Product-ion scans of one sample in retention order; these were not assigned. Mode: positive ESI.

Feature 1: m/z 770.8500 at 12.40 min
90.9768 58
158.9644 55
226.9520 100
294.9392 4
362.9276 10
430.9156 9
498.9000 8

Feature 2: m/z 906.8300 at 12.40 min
90.9768 46
158.9644 64
226.9519 100
294.9386 5
362.9283 14

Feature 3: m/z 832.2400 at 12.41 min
73.0472 37
91.0576 100
114.0738 14
149.0451 23
167.0556 54
221.0846 20
225.0433 27
239.0952 72
281.0519 13
285.0102 29
299.0620 90
303.0197 4
344.9791 10
355.0707 89
359.0291 19
373.0804 13
418.9952 4

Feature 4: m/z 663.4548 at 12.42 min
57.0704 37
327.0780 45
383.1410 56
439.2038 62
495.2660 100
551.3300 35
607.3895 27
663.4552 82

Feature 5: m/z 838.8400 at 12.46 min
90.9767 45
158.9643 62
226.9518 100
362.9259 14
430.9148 8
566.8878 5

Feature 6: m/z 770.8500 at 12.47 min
90.9768 57
158.9644 67
226.9520 100
294.9387 5
362.9267 10
430.9143 10
498.9043 9

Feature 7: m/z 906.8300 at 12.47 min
90.9768 48
158.9642 63
226.9518 100
362.9269 16

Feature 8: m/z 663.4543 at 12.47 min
57.0705 31
147.1167 4
327.0785 38
383.1411 54
439.2039 58
495.2664 100
551.3293 36
607.3917 34
663.4547 94

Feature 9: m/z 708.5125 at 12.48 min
57.0705 27
91.9131 6
327.0779 21
357.6729 4
383.1428 40
437.3446 4
439.2038 62
446.3349 4
495.2662 92
533.2835 4
551.3278 56
607.3928 28
622.6968 4
663.4526 61
708.5134 100

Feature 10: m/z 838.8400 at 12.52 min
90.9768 47
158.9643 61
226.9519 100
294.9398 4
362.9270 13
430.9098 8
566.8875 5

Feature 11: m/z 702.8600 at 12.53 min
90.9768 54
158.9643 58
226.9520 100
227.2010 5
362.9261 11
430.9146 26

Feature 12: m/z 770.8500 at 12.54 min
90.9768 59
158.9644 71
226.9519 100
294.9392 4
362.9286 12
430.9162 10
498.9016 9

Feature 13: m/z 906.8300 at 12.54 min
90.9768 47
158.9643 67
226.9520 100
362.9261 15

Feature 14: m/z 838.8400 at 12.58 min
90.9768 49
158.9644 59
226.9520 100
362.9268 15
430.9127 9

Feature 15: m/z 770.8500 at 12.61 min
90.9768 59
158.9643 66
226.9518 100
362.9268 13
430.9157 10
498.9030 10

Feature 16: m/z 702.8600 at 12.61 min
90.9768 63
158.9643 61
226.9518 100
227.2003 4
362.9261 8
430.9148 29

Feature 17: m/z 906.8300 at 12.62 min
90.9767 53
158.9642 62
226.9518 100
362.9280 12
430.9159 9

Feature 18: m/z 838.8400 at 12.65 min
90.9768 41
158.9644 56
226.9519 100
294.9399 5
362.9272 13
430.9161 7

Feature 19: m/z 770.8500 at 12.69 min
90.9768 61
158.9644 51
226.9518 100
362.9262 9
430.9147 11
498.9018 7

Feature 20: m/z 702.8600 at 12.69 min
90.9767 77
158.9643 68
226.9518 100
362.9264 9
430.9142 24

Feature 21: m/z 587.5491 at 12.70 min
53.9965 2
63.9303 2
70.9997 2
86.0777 2
587.5441 100

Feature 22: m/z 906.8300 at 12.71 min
90.9768 49
158.9643 65
226.9519 100
294.9389 5
362.9267 17
430.9147 5

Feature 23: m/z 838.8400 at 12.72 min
53.0407 5
90.9770 55
91.9115 31
133.9720 7
158.9646 41
226.9521 100
270.8142 10
507.1302 10

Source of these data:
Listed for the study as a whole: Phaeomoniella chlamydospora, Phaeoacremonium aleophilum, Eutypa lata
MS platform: Q Exactive
Study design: Non-targeted metabolomics of extracts from cultures of grapevine trunk disease fungi, aimed at detecting siderophores. Runs include culture extracts, blanks and pooled QC samples.
Material: fungal culture extract
Dataset: Fungal Siderophores
